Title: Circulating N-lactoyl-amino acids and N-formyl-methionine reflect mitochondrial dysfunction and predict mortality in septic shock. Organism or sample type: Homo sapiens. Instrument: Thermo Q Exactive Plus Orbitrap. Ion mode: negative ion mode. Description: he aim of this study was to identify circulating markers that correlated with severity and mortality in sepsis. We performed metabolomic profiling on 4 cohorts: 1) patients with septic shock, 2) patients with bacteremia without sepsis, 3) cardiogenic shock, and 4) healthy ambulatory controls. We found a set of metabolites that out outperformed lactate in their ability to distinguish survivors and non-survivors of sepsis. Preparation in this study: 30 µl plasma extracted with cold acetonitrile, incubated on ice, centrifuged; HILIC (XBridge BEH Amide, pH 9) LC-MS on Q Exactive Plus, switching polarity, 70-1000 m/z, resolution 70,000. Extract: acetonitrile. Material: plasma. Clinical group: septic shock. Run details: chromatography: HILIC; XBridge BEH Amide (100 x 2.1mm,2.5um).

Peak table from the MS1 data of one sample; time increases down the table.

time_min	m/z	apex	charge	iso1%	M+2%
2.63	171.066	1.4e5	-	-	-
2.63	283.049	1.4e5	-	-	-
2.63	243.012	1.2e5	-	-	-
2.63	613.239	1.1e5	-	-	-
2.63	443.169	1.1e5	-	-	-
2.63	200.986	8.9e4	-	-	-
2.63	312.127	8.3e4	-	-	-
2.63	465.249	8.3e4	-	-	-
2.63	193.071	7.7e4	-	-	-
2.63	92.291	7.3e4	-	-	-
2.63	137.024	7.2e4	-	-	-
2.63	196.007	6.6e4	-	-	-
2.63	95.014	5.5e4	-	-	-
2.63	273.089	5.4e4	-	-	-
2.63	297.171	4.7e4	-	-	-
2.65	117.051	5.3e5	-	-	-
2.65	244.966	4.4e5	-	-	-
2.65	92.023	2.9e5	-	-	-
2.65	245.073	2.9e5	-	-	-
2.65	71.014	2.5e5	-	-	-
2.65	117.013	2.1e5	-	-	-
2.65	85.030	2.0e5	-	-	-
2.65	142.066	1.3e5	-	-	-
2.65	161.082	1.2e5	-	-	-
2.65	99.045	1.1e5	-	-	-
2.65	511.218	9.5e4	-	-	-
2.65	90.047	7.8e4	-	-	-
2.65	218.031	7.7e4	-	-	-
2.65	164.002	7.6e4	-	-	-
2.65	156.012	7.0e4	-	-	-
2.65	215.015	6.5e4	-	-	-
2.65	141.056	6.4e4	-	-	-
2.65	759.276	5.1e4	-	-	-
2.66	281.070	1.0e6	1	18	35
2.66	85.005	9.7e5	-	-	-
2.66	193.122	4.7e5	1	12	-
2.66	71.050	3.7e5	-	-	-
2.66	180.034	2.1e5	-	-	-
2.66	250.108	1.6e5	-	-	-
2.66	165.092	1.2e5	-	-	-
2.66	336.119	1.1e5	-	-	-
2.66	137.036	1.0e5	-	-	-
2.66	136.052	9.4e4	-	-	-
2.66	161.056	8.5e4	-	-	-
2.66	515.251	7.1e4	-	-	-
2.68	637.238	9.1e5	1	38	-
2.68	269.151	8.4e5	1	18	-
2.68	110.036	7.8e5	1	10	-
2.68	118.041	1.9e5	-	-	-
2.68	131.035	1.8e5	-	-	-
2.68	213.017	1.6e5	-	-	-
2.68	777.274	1.2e5	-	-	-
2.68	125.024	1.1e5	-	-	-
2.68	199.088	1.1e5	-	-	-
2.68	125.900	9.2e4	-	-	-
2.68	343.024	7.1e4	-	-	-
2.68	113.036	6.8e4	-	-	-
2.68	166.027	4.6e4	-	-	-
2.70	739.319	7.7e5	1	44	11
2.70	99.009	4.6e5	-	-	-
2.70	405.132	4.2e5	1	27	32
2.70	761.300	3.1e5	1	43	-
2.70	333.109	2.2e5	-	-	-
2.70	653.212	2.2e5	1	34	-
2.70	346.021	1.6e5	-	-	-
2.70	243.104	1.4e5	-	-	-
2.70	219.037	7.4e4	-	-	-
2.70	247.198	6.5e4	-	-	-
2.70	98.967	6.4e4	-	-	-
2.70	639.315	5.4e4	-	-	-
2.70	377.073	4.8e4	-	-	-
2.70	117.749	4.6e4	-	-	-
2.70	149.945	3.9e4	-	-	-
2.72	126.031	8.1e5	-	-	-
2.72	358.101	2.7e5	1	15	-
2.72	96.970	2.2e5	-	-	-
2.72	371.065	8.6e4	-	-	-
2.72	117.071	8.1e4	-	-	-
2.72	479.153	6.7e4	-	-	-
2.72	194.906	6.3e4	-	-	-
2.74	119.060	5.5e5	-	-	-
2.74	117.098	2.0e5	-	-	-
2.74	141.044	9.4e4	-	-	-
2.74	185.033	9.3e4	-	-	-
2.74	363.076	8.1e4	-	-	-
2.74	305.027	5.7e4	-	-	-
2.76	554.199	7.4e5	1	26	7
2.76	345.018	7.1e5	-	-	-
2.76	503.179	3.2e5	1	25	-
2.76	257.078	2.5e5	-	-	-
2.76	413.135	2.2e5	1	22	-
2.76	538.204	1.7e5	1	26	-
2.76	627.241	1.3e5	-	-	-
2.76	283.961	9.8e4	-	-	-
2.76	469.081	9.8e4	-	-	-
2.76	639.244	8.5e4	-	-	-
2.76	495.205	8.1e4	1	52	-
2.76	416.156	7.9e4	-	-	-
2.76	221.067	7.5e4	-	-	-
2.76	352.079	6.3e4	-	-	-
2.76	349.242	6.3e4	-	-	-
2.76	197.031	5.4e4	-	-	-
2.76	283.109	5.1e4	-	-	-
2.78	369.080	7.0e5	1	14	-
2.78	308.089	4.0e5	-	-	-
2.78	452.119	2.0e5	-	-	-
2.78	293.055	1.2e5	-	-	-
2.78	117.041	1.1e5	-	-	-
2.78	374.075	5.3e4	-	-	-
2.78	210.088	4.5e4	-	-	-
2.78	127.897	4.4e4	-	-	-
2.78	122.037	4.4e4	-	-	-
2.78	116.368	4.1e4	-	-	-
2.78	537.251	3.6e4	-	-	-
2.80	87.045	5.1e5	-	-	-
2.80	432.152	3.8e5	1	20	-
2.80	200.017	2.3e5	-	-	-
2.80	227.087	1.9e5	-	-	-
2.80	405.178	1.3e5	-	-	-
2.80	135.056	7.7e4	-	-	-
2.80	442.148	7.6e4	-	-	-
2.80	125.035	7.1e4	-	-	-
2.80	197.051	7.0e4	-	-	-
2.80	233.104	5.7e4	-	-	-
2.80	163.061	5.0e4	-	-	-
2.80	120.057	4.3e4	-	-	-
2.80	345.095	3.7e4	-	-	-
2.82	143.108	6.8e5	1	9	-
2.82	355.091	5.1e5	1	21	-
2.82	195.054	1.8e5	-	-	-
2.82	199.059	1.8e5	-	-	-
2.82	227.054	1.6e5	-	-	-
2.82	172.022	1.4e5	-	-	-
2.82	558.257	1.2e5	-	-	-
2.82	905.319	1.2e5	-	-	-
2.82	196.048	6.6e4	-	-	-
2.82	435.117	6.3e4	-	-	-
2.82	295.051	5.5e4	-	-	-
2.82	320.073	5.4e4	-	-	-
2.82	566.211	4.3e4	-	-	-
2.84	159.077	9.8e5	1	7	-
2.84	117.059	6.5e5	1	11	-
2.84	85.005	6.4e5	-	-	-
2.84	197.007	2.7e5	-	-	-
2.84	169.012	2.4e5	-	-	-
2.84	330.071	1.7e5	-	-	-
2.84	247.032	1.1e5	-	-	-
2.84	117.066	1.1e5	-	-	-
2.84	265.075	6.4e4	-	-	-
2.84	203.027	6.0e4	-	-	-
2.84	147.947	5.1e4	-	-	-
2.84	344.121	4.2e4	-	-	-
2.86	83.025	1.1e6	-	-	-
2.86	125.025	1.4e5	-	-	-
2.86	233.155	3.4e4	-	-	-
2.88	151.018	2.5e5	-	-	-
2.88	117.014	2.5e5	-	-	-
2.88	117.061	2.3e5	-	-	-
2.88	117.099	2.2e5	-	-	-
2.88	363.156	2.1e5	-	-	-
2.88	219.099	1.7e5	-	-	-
2.88	235.119	1.0e5	-	-	-
2.88	86.982	9.9e4	-	-	-
2.88	150.964	9.5e4	-	-	-
2.88	87.037	6.9e4	-	-	-
2.88	277.141	6.8e4	-	-	-
2.88	302.042	6.2e4	-	-	-
2.88	89.991	5.1e4	-	-	-
2.88	682.319	4.8e4	-	-	-
2.88	797.232	3.9e4	-	-	-
2.90	309.101	7.9e5	1	12	5
2.90	117.060	6.7e5	1	11	-
2.90	87.012	2.2e5	-	-	-
2.90	424.152	2.1e5	-	-	-
2.90	117.015	1.4e5	-	-	-
2.90	155.046	1.3e5	-	-	-
2.90	151.089	1.2e5	-	-	-
2.90	90.022	1.1e5	-	-	-
2.90	117.064	1.1e5	-	-	-
2.90	421.184	8.3e4	-	-	-
2.90	230.064	7.9e4	-	-	-
2.90	372.178	7.0e4	-	-	-
2.90	497.052	6.3e4	-	-	-
2.90	87.000	4.4e4	-	-	-
2.90	157.050	4.3e4	-	-	-
2.90	336.059	4.0e4	-	-	-
2.92	217.089	2.5e5	-	-	-
2.92	84.009	2.2e5	-	-	-
2.92	90.010	9.4e4	-	-	-
2.92	461.135	8.7e4	-	-	-
2.92	331.088	6.0e4	-	-	-
2.94	115.040	2.7e5	-	-	-
2.94	239.042	2.0e5	-	-	-
2.94	514.127	1.8e5	-	-	-
2.94	330.110	1.3e5	-	-	-
2.94	340.068	1.2e5	-	-	-
2.94	530.189	1.0e5	-	-	-
2.94	87.013	6.7e4	-	-	-
2.96	505.194	6.4e5	1	30	-
2.96	117.052	5.1e5	-	-	-
